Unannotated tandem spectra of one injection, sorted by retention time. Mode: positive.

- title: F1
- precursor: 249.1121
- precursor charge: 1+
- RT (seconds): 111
peak_mz;I
249.112;100
231.101;23
216.078;12
204.078;33
189.091;27
188.925;10
187.075;49
171.080;16
161.096;22
159.080;73
157.065;17
143.085;12
131.086;32
129.070;20
END

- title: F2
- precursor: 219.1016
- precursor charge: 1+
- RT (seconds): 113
peak_mz;I
219.101;45
201.091;41
192.962;17
189.091;100
186.068;12
175.075;14
174.068;48
159.081;34
159.007;22
157.065;21
141.070;18
134.956;13
131.086;28
129.070;16
END

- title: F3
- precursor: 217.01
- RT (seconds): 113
peak_mz;I
174.985;3
157.011;100
139.000;6
115.095;24
114.092;21
61.011;12
END

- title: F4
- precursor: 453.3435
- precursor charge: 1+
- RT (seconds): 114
peak_mz;I
453.343;59
435.332;52
340.260;9
339.276;16
323.253;12
322.248;95
228.159;31
227.175;17
226.191;37
210.168;10
209.165;98
114.092;100
113.108;13
96.081;31
END

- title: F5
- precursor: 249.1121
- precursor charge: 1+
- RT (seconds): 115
peak_mz;I
249.112;100
231.102;24
204.078;33
199.074;10
189.091;26
188.925;25
187.075;44
171.080;16
170.915;12
161.096;24
159.080;72
157.065;12
131.086;34
129.070;23
END

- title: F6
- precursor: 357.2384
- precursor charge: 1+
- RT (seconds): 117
peak_mz;I
245.186;6
228.159;20
227.175;6
208.133;18
207.149;3
190.122;7
132.102;11
114.091;100
113.107;3
113.060;15
96.081;9
85.065;23
65.097;4
END

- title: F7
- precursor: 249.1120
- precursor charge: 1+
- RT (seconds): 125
peak_mz;I
249.112;100
231.101;26
216.078;12
204.078;36
189.091;26
188.925;26
187.075;55
171.080;15
170.914;14
161.096;22
159.080;82
157.064;13
131.085;37
129.070;21
END

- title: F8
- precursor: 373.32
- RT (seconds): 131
peak_mz;I
294.955;100
225.886;17
160.858;5
114.092;47
61.011;5
54.893;4
END

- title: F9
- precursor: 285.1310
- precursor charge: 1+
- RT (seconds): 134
peak_mz;I
285.131;100
247.102;22
229.091;25
224.927;18
211.081;7
133.100;4
114.092;32
100.903;4
64.035;64
END

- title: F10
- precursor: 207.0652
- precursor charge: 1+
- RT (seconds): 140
peak_mz;I
207.065;15
192.042;5
190.058;8
189.054;100
184.969;16
177.054;14
175.039;19
174.985;3
161.059;3
147.044;32
145.028;12
129.033;7
119.049;38
91.055;18
END

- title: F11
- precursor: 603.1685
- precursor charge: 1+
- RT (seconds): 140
peak_mz;I
410.114;5
409.110;100
381.115;5
247.057;26
229.047;6
217.047;5
215.031;17
203.052;71
185.042;6
175.039;13
153.016;5
147.044;22
123.044;12
120.990;6
END

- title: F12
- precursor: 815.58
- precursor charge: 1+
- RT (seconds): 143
peak_mz;I
815.580;94
814.577;100
END

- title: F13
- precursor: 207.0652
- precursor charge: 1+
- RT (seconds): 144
peak_mz;I
207.065;10
190.058;8
189.055;100
177.055;13
175.039;18
147.044;33
145.028;12
129.034;6
119.049;33
91.055;17
64.082;5
END

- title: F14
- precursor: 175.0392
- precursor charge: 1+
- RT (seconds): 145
peak_mz;I
175.039;17
148.047;4
147.044;80
119.049;64
92.058;4
91.055;100
79.055;5
END

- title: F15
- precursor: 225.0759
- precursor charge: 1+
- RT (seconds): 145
peak_mz;I
189.055;17
175.039;41
165.054;19
165.007;44
147.044;100
123.044;21
119.049;81
109.065;12
95.050;48
93.070;10
91.055;36
79.055;11
67.055;29
62.019;12
END

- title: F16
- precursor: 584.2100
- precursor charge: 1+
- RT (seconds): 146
peak_mz;I
191.070;11
178.058;17
177.055;100
149.060;17
146.032;5
145.028;39
121.065;3
117.034;3
END

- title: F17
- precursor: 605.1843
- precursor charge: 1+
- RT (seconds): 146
peak_mz;I
605.181;12
443.131;46
411.108;22
249.073;100
235.058;24
231.062;11
227.091;26
217.047;42
209.081;22
203.053;12
199.037;40
185.042;8
177.055;34
149.060;12
END

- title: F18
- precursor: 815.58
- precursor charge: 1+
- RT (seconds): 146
peak_mz;I
815.580;100
413.133;1
86.108;1
64.092;1
64.089;6
64.085;6
END

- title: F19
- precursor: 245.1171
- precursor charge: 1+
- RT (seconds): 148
peak_mz;I
245.117;31
227.106;62
203.107;24
199.112;100
185.965;36
175.111;45
171.117;60
167.954;26
166.995;22
157.101;28
156.093;22
123.044;39
69.034;25
63.997;25
END

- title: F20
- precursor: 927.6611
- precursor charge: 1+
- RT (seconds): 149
peak_mz;I
927.662;100
END

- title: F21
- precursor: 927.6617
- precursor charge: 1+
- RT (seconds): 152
peak_mz;I
927.661;100
64.402;4
END

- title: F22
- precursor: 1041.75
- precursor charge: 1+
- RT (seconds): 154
peak_mz;I
1041.748;100
1040.745;85
END

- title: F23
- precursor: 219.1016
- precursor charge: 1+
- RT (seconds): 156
peak_mz;I
219.101;44
201.091;37
192.962;16
189.091;100
174.067;50
169.064;14
159.080;32
159.007;21
157.065;20
150.951;13
141.070;17
134.956;18
131.086;27
129.070;13
END

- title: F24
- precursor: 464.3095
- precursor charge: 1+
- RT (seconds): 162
peak_mz;I
464.309;100
437.940;2
398.332;1
384.286;2
228.159;3
209.164;3
115.012;2
114.092;25
END

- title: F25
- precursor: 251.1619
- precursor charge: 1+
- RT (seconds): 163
peak_mz;I
251.162;100
167.070;2
163.113;2
121.065;2
109.102;2
95.086;2
69.070;2
61.012;3
END

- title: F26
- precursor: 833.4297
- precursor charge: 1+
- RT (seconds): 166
peak_mz;I
790.437;13
789.439;43
628.388;14
627.386;100
627.287;4
453.871;3
185.042;76
END

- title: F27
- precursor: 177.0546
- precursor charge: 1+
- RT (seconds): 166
peak_mz;I
177.055;100
159.044;34
149.060;28
145.028;28
131.049;15
128.951;5
121.065;13
119.049;4
117.034;12
105.070;37
103.055;11
93.070;13
91.055;5
79.055;3
END

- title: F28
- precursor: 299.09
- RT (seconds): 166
peak_mz;I
177.055;31
159.044;11
115.095;5
114.092;55
106.037;3
105.034;100
END

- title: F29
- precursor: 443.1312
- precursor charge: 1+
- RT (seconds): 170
peak_mz;I
344.306;6
344.194;6
260.307;6
249.072;7
218.052;7
116.084;5
116.010;5
114.091;38
109.126;6
63.941;100
END

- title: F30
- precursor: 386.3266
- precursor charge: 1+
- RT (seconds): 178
peak_mz;I
276.079;8
167.071;8
154.088;7
90.860;6
81.070;9
67.969;6
64.017;100
64.013;22
END

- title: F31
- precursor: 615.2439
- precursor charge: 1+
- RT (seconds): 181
peak_mz;I
359.148;26
341.138;23
331.154;16
328.128;16
327.122;100
313.144;17
313.106;36
309.112;16
299.128;16
281.117;14
253.122;13
253.086;25
181.049;39
153.054;46
END

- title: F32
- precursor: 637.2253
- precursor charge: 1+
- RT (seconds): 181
peak_mz;I
534.200;4
413.150;8
412.149;100
411.141;9
398.129;6
397.125;49
394.138;40
382.136;23
381.129;14
379.115;16
367.116;6
252.765;4
231.062;5
114.091;5
END

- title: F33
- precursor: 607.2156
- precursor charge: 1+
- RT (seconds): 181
peak_mz;I
455.784;4
413.151;12
412.148;100
411.140;6
397.125;34
395.145;4
394.139;31
383.145;11
382.138;20
381.130;4
379.114;15
367.115;3
363.119;11
273.924;3
END

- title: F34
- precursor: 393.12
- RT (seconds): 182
peak_mz;I
164.042;5
163.039;100
150.027;8
149.023;13
145.028;9
135.044;5
69.034;10
END

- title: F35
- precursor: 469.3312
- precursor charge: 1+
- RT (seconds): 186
peak_mz;I
203.179;49
191.179;44
189.164;100
163.148;47
149.132;58
147.117;47
135.117;99
133.101;54
121.101;94
119.086;58
109.101;62
107.086;77
95.086;100
81.070;53
END

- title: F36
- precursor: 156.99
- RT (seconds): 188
peak_mz;I
133.975;8
133.950;3
126.955;6
125.003;100
116.005;3
115.964;46
106.992;93
97.008;31
92.948;5
78.997;17
74.938;15
61.011;4
53.940;5
END

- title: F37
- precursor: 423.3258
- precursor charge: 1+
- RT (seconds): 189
peak_mz;I
423.325;62
377.320;100
281.226;49
201.163;51
189.163;46
187.148;45
163.148;45
135.117;52
121.101;49
119.086;49
109.101;51
107.086;59
95.086;88
81.070;47
END

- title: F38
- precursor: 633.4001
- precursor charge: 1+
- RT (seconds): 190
peak_mz;I
203.179;32
191.179;49
189.164;87
175.148;27
163.148;76
149.132;35
135.117;75
121.101;87
119.086;37
109.102;40
107.086;42
95.086;70
85.029;100
71.050;83
END

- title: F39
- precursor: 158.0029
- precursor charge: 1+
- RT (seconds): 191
peak_mz;I
153.956;4
146.961;8
135.945;16
128.951;32
125.003;85
117.960;6
115.964;9
107.951;5
106.992;100
97.008;24
90.948;5
88.969;4
78.998;20
55.935;27
END

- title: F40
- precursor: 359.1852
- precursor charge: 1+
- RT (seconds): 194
peak_mz;I
234.975;5
189.091;18
188.083;5
175.075;9
163.075;20
138.067;6
137.060;100
135.080;5
133.065;8
132.052;5
131.049;9
93.035;5
64.918;18
64.914;15
END

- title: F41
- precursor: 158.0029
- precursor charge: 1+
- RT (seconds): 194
peak_mz;I
153.956;5
146.961;9
135.945;16
128.951;33
125.003;93
117.960;6
115.964;10
107.951;6
106.992;100
97.008;29
90.948;6
78.997;19
72.938;4
55.935;26
END

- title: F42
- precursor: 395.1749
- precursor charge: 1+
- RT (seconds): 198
peak_mz;I
312.119;5
311.117;53
182.154;13
99.100;3
98.097;100
65.056;3
END

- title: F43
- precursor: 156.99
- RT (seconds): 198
peak_mz;I
133.974;9
133.950;3
126.955;6
125.002;100
115.964;51
106.992;98
97.008;32
92.948;5
78.997;19
74.938;16
61.011;3
53.940;5
END

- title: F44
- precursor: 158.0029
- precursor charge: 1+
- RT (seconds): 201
peak_mz;I
153.956;5
146.961;8
135.945;16
128.951;33
125.003;99
117.960;6
115.964;11
107.951;5
106.992;100
97.008;30
90.948;6
78.997;20
74.938;5
55.935;24
END

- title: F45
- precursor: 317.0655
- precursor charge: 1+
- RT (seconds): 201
peak_mz;I
257.044;14
230.053;9
229.049;100
198.185;30
END

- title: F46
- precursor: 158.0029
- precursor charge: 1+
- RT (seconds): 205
peak_mz;I
153.956;4
146.961;7
135.945;15
128.951;31
125.003;88
117.960;6
115.964;11
107.951;5
106.992;100
97.008;28
90.948;5
78.998;20
74.938;5
55.935;25
END

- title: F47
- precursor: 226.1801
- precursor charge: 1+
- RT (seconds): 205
peak_mz;I
226.180;27
180.174;100
163.148;55
121.101;39
107.086;42
97.101;45
95.086;53
93.070;24
83.086;73
81.070;64
69.070;35
67.055;24
57.070;20
55.055;24
END

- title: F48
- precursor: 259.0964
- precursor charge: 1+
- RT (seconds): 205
peak_mz;I
259.096;100
244.073;6
241.086;8
232.104;1
231.101;13
231.066;3
225.886;2
213.091;2
207.875;2
203.070;2
199.075;6
175.075;1
64.890;1
64.887;1
END

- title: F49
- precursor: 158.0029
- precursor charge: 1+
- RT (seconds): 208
peak_mz;I
153.956;4
146.961;9
135.945;15
128.951;30
125.003;89
117.960;7
115.964;11
107.951;5
106.992;100
97.008;29
90.948;5
78.998;21
74.938;5
55.935;23
END

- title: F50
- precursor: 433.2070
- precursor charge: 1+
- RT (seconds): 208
peak_mz;I
217.107;8
173.081;20
156.074;5
155.070;100
129.055;4
127.075;7
111.044;24
101.060;3
83.050;10
55.055;7
END

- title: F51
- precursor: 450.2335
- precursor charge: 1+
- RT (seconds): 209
peak_mz;I
433.207;5
389.180;4
217.107;18
173.081;25
156.073;4
155.070;100
111.044;15
83.050;3
63.947;11
END

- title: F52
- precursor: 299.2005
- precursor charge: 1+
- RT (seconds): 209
peak_mz;I
299.200;68
281.190;37
239.143;14
225.127;31
213.127;100
211.112;45
199.111;15
197.096;13
189.127;13
187.112;57
185.096;13
173.096;26
147.080;26
111.081;21
END

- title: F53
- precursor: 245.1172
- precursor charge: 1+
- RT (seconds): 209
peak_mz;I
245.117;48
227.107;69
212.084;13
209.096;25
199.112;100
185.096;12
184.088;19
181.101;26
172.088;19
171.117;32
157.101;17
156.093;12
143.086;16
69.034;47
END

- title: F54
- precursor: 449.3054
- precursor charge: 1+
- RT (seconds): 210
peak_mz;I
185.133;49
173.132;81
171.117;54
161.132;49
159.117;71
157.101;50
147.117;52
145.101;97
133.101;63
121.101;60
119.086;100
107.086;70
95.086;57
93.070;52
END

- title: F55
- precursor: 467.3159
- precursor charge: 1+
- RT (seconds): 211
peak_mz;I
213.164;53
201.164;63
199.148;53
187.148;90
185.133;54
175.148;66
173.133;92
159.117;64
157.101;57
147.117;58
145.101;71
133.101;63
119.086;100
107.086;60
END

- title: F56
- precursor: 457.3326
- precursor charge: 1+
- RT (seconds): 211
peak_mz;I
203.143;57
187.148;68
185.133;46
177.164;100
175.148;44
173.133;61
147.117;46
145.101;44
133.101;48
121.102;63
119.086;50
107.086;44
95.086;65
81.070;47
END

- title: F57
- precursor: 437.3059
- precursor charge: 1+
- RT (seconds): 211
peak_mz;I
201.164;31
199.148;45
187.148;77
185.133;100
175.148;72
173.133;58
159.117;52
157.101;46
147.117;33
145.101;47
133.101;40
119.086;55
107.086;32
95.086;35
END

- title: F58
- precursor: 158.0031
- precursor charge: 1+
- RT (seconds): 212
peak_mz;I
153.956;4
146.961;8
135.946;15
128.951;32
125.003;95
117.960;7
115.964;12
107.951;5
106.992;100
97.008;29
90.948;6
78.998;20
74.938;5
55.935;24
END

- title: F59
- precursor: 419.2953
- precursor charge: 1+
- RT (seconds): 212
peak_mz;I
419.293;64
199.148;66
187.148;73
185.133;90
175.148;57
173.133;100
171.117;62
159.117;98
157.101;51
147.117;67
145.102;79
121.102;46
119.086;92
107.086;48
END

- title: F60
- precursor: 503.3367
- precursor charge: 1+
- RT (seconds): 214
peak_mz;I
456.320;23
455.315;100
203.143;16
201.163;15
199.148;17
187.148;25
185.133;19
173.132;17
159.117;14
145.101;15
133.101;15
119.086;24
107.086;15
95.086;18
END

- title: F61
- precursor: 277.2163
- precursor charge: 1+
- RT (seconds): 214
peak_mz;I
277.216;72
135.117;52
133.101;27
121.101;59
119.086;30
109.101;36
107.086;70
105.070;29
95.086;53
93.070;100
81.070;69
79.055;47
69.070;30
67.055;50
END

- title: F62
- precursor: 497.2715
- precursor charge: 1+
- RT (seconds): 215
peak_mz;I
497.269;100
370.558;3
347.621;2
282.793;2
240.541;2
190.326;2
82.657;2
77.729;2
64.401;2
64.017;37
END

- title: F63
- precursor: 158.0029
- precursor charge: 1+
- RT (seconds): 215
peak_mz;I
153.956;4
146.961;7
135.945;15
128.951;29
125.003;90
117.960;7
115.964;12
107.951;5
106.992;100
97.008;27
90.948;5
78.997;19
74.938;5
55.935;23
END

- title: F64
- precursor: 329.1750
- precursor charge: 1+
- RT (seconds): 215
peak_mz;I
329.174;100
311.164;25
293.154;15
283.169;31
265.159;29
243.102;19
227.107;21
225.091;34
213.091;19
201.090;12
199.075;15
109.101;14
97.065;14
95.086;45
END

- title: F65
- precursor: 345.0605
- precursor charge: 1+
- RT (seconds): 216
peak_mz;I
345.060;74
331.040;11
330.037;85
329.029;7
315.013;13
314.039;14
313.034;100
301.034;4
285.040;10
165.055;9
133.101;13
END

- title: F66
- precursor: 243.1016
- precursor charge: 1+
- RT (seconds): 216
peak_mz;I
243.101;100
237.090;3
226.094;7
225.091;60
215.106;16
201.091;8
200.083;9
199.112;10
197.096;25
187.111;6
171.116;3
169.100;3
113.964;6
84.960;6
END

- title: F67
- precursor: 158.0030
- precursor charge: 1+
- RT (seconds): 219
peak_mz;I
146.961;7
135.945;15
128.951;30
125.003;90
117.960;8
115.964;13
107.951;5
106.992;100
97.008;28
90.948;5
88.969;4
78.998;20
74.938;5
55.935;23
END

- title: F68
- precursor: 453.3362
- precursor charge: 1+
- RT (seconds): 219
peak_mz;I
175.148;56
173.132;62
161.132;74
159.117;65
147.117;100
145.101;72
135.117;75
133.101;99
121.101;82
119.085;100
109.101;78
107.086;83
95.086;74
81.070;67
END

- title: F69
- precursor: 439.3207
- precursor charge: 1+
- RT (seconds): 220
peak_mz;I
393.316;74
227.179;73
215.179;59
199.148;76
173.132;86
159.117;65
147.117;68
135.117;70
133.101;75
121.101;100
119.086;64
109.101;72
107.086;83
95.086;71
END

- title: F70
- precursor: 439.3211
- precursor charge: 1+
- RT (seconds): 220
peak_mz;I
199.147;60
175.148;66
173.133;100
161.132;68
159.117;77
147.117;86
145.101;63
135.117;65
133.101;99
121.101;91
119.086;77
109.101;73
107.086;96
95.086;93
END

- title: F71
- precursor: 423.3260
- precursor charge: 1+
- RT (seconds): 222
peak_mz;I
423.326;59
377.320;100
281.226;48
201.164;46
189.164;41
187.148;43
173.133;43
135.117;45
121.101;55
119.086;54
109.101;42
107.086;59
95.086;88
81.070;42
END

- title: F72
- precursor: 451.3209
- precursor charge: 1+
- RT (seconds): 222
peak_mz;I
201.164;59
199.148;66
189.164;87
187.148;71
175.148;55
173.133;53
159.117;55
145.101;61
133.101;69
121.101;58
119.086;100
109.101;55
107.086;85
95.086;76
END

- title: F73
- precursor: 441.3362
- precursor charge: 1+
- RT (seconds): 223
peak_mz;I
229.195;100
227.179;94
215.180;62
201.164;68
189.163;57
187.148;58
173.132;69
163.148;69
159.117;54
135.117;74
121.101;71
119.086;80
107.086;72
95.086;95
END

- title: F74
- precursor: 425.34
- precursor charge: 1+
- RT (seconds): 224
peak_mz;I
378.324;40
273.185;72
241.195;42
227.179;99
215.179;37
201.164;35
149.132;33
135.117;38
121.101;45
119.086;36
109.101;53
107.086;44
95.086;100
81.070;52
END

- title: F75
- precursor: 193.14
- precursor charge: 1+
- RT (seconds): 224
peak_mz;I
193.142;12
120.053;16
119.049;100
100.076;8
72.045;4
END

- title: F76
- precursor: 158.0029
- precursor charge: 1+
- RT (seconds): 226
peak_mz;I
146.961;7
135.945;13
128.951;29
125.003;82
117.960;8
115.964;14
107.951;5
106.992;100
97.008;25
90.948;5
88.969;5
78.998;20
74.938;6
55.935;22
END

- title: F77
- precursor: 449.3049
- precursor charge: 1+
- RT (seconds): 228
peak_mz;I
449.310;54
403.300;95
251.179;55
161.132;91
159.117;51
147.117;46
145.101;45
135.117;44
133.101;55
121.102;73
119.086;100
109.101;70
107.086;73
95.086;75
END

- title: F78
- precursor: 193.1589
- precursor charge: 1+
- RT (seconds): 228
peak_mz;I
193.159;66
175.148;72
137.096;22
135.117;100
135.044;15
133.101;39
119.086;32
119.049;33
111.081;20
107.086;66
105.070;30
95.086;20
93.070;21
81.070;16
END

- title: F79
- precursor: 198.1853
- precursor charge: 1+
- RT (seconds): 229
peak_mz;I
198.185;100
174.985;3
166.058;19
165.055;53
125.003;2
106.992;2
83.086;2
74.097;2
END

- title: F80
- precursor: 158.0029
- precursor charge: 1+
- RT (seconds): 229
peak_mz;I
153.956;4
146.961;7
135.945;13
128.951;29
125.003;96
117.960;8
115.964;16
107.951;5
106.992;100
97.008;28
90.948;5
78.998;21
74.938;5
55.935;20
END

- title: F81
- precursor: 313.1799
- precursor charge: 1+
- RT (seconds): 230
peak_mz;I
313.180;100
295.169;36
277.159;29
267.174;61
227.107;32
213.127;30
211.112;96
209.096;31
199.112;68
197.096;30
173.060;35
159.081;30
121.101;50
63.988;39
END

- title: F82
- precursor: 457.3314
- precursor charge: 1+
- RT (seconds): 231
peak_mz;I
203.143;56
187.148;51
185.132;51
175.148;59
161.133;62
159.117;65
147.117;74
145.101;100
135.117;49
133.101;80
121.101;64
119.086;76
107.086;47
85.065;92
END

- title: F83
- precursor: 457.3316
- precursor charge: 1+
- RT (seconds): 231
peak_mz;I
203.143;59
185.132;45
175.148;42
173.132;50
161.132;67
159.117;66
147.117;76
145.101;100
135.117;49
133.101;88
121.101;61
119.086;74
107.086;41
85.065;88
END

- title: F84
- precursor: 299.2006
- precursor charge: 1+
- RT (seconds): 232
peak_mz;I
299.200;12
229.122;22
215.107;21
203.107;48
201.092;8
189.091;16
177.091;10
163.075;100
135.081;20
123.117;48
109.101;13
95.086;13
81.070;11
69.071;8
END

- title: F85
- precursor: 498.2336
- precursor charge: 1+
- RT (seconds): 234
peak_mz;I
312.336;6
224.051;7
193.050;14
155.071;32
64.023;100
END

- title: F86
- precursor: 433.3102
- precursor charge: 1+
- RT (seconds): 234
peak_mz;I
433.310;71
213.164;56
201.164;60
199.148;72
187.148;81
175.148;54
173.132;62
159.117;69
145.101;63
133.101;82
121.101;49
119.086;100
107.086;79
95.086;59
END

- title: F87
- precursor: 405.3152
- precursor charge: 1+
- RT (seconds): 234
peak_mz;I
405.315;70
199.148;80
187.148;100
185.133;78
173.133;74
171.117;55
159.117;57
145.101;72
133.101;64
121.101;71
119.086;70
109.102;50
107.086;66
95.086;71
END

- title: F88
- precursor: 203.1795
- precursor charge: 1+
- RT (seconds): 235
peak_mz;I
203.180;100
175.148;22
161.133;25
147.117;60
133.101;38
121.101;22
119.086;59
109.102;49
107.086;38
105.070;36
95.086;66
93.070;17
84.960;15
81.070;25
END

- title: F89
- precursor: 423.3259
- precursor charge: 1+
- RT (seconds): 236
peak_mz;I
201.164;68
187.148;91
185.132;55
173.132;89
159.117;58
147.117;54
145.101;58
133.101;77
121.101;92
119.086;93
109.101;68
107.086;92
95.086;100
81.070;52
END

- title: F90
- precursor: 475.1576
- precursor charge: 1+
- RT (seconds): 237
peak_mz;I
475.157;100
201.164;3
187.148;5
175.148;3
157.102;3
147.116;3
143.086;3
135.117;5
121.101;3
120.081;3
107.086;3
95.086;5
93.070;3
81.070;3
END

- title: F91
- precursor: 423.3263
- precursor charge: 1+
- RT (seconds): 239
peak_mz;I
423.326;60
377.320;100
281.227;45
201.163;44
187.148;50
149.133;40
145.101;47
135.117;43
121.101;49
119.086;50
109.101;47
107.086;59
95.086;92
81.070;44
END

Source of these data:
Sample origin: Euphorbiaceae
Instrument: Q-Exactive Plus
Preparation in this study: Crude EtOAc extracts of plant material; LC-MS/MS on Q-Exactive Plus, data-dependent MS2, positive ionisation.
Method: Q-Exactive Plus, ddMS2, positive mode
Extract: ethyl acetate
Setting: New Caledonia
Material: plant crude extract
Dataset: New Caledonian Euphorbiaceae part2
